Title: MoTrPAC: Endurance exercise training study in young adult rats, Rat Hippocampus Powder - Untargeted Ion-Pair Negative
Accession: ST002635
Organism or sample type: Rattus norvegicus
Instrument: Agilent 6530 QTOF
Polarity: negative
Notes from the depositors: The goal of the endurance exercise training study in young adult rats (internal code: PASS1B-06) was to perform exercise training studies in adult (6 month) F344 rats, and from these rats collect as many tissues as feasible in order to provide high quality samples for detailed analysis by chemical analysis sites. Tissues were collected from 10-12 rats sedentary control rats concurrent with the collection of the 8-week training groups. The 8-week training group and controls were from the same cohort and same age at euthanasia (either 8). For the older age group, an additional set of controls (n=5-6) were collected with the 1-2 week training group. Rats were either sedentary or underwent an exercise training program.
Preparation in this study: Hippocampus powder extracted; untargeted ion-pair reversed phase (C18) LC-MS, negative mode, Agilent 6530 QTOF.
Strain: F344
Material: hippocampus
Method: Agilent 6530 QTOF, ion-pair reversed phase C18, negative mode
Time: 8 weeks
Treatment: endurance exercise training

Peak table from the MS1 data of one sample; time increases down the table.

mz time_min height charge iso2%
389.301 15.68 4.1e3 - -
634.339 15.68 3.4e3 1 -
279.233 15.68 3.0e3 - -
364.211 15.68 1.6e3 - -
912.489 15.68 1.1e3 - -
884.493 15.68 9.6e2 - -
564.366 15.70 3.0e3 1 -
568.356 15.70 2.5e3 - -
650.365 15.70 1.5e3 - -
660.352 15.70 1.2e3 - -
737.297 15.70 1.2e3 - -
719.311 15.70 9.9e2 - -
822.270 15.70 9.8e2 - -
998.168 15.71 1.4e3 - -
438.298 15.71 1.1e3 - -
914.506 15.71 9.9e2 - -
626.345 15.73 2.2e3 1 -
921.508 15.75 1.2e3 - -
540.366 15.76 3.4e3 - -
627.433 15.76 2.7e3 1 -
923.524 15.76 1.5e3 - -
952.403 15.78 2.9e3 1 27
805.440 15.78 1.7e3 1 -
798.275 15.78 1.6e3 - -
905.510 15.78 1.2e3 - -
491.325 15.78 1.2e3 - -
974.384 15.78 1.2e3 - -
713.297 15.78 1.0e3 - -
1028.432 15.78 1.0e3 - -
549.289 15.78 9.8e2 - -
963.527 15.80 1.2e3 - -
883.253 15.80 9.8e2 - -
840.285 15.81 3.7e3 - -
415.308 15.81 2.3e3 - -
628.320 15.81 1.1e3 - -
416.310 15.81 1.0e3 - -
556.344 15.81 1.0e3 - -
634.269 15.81 9.7e2 - -
769.431 15.81 9.2e2 - -
464.314 15.83 3.1e3 - -
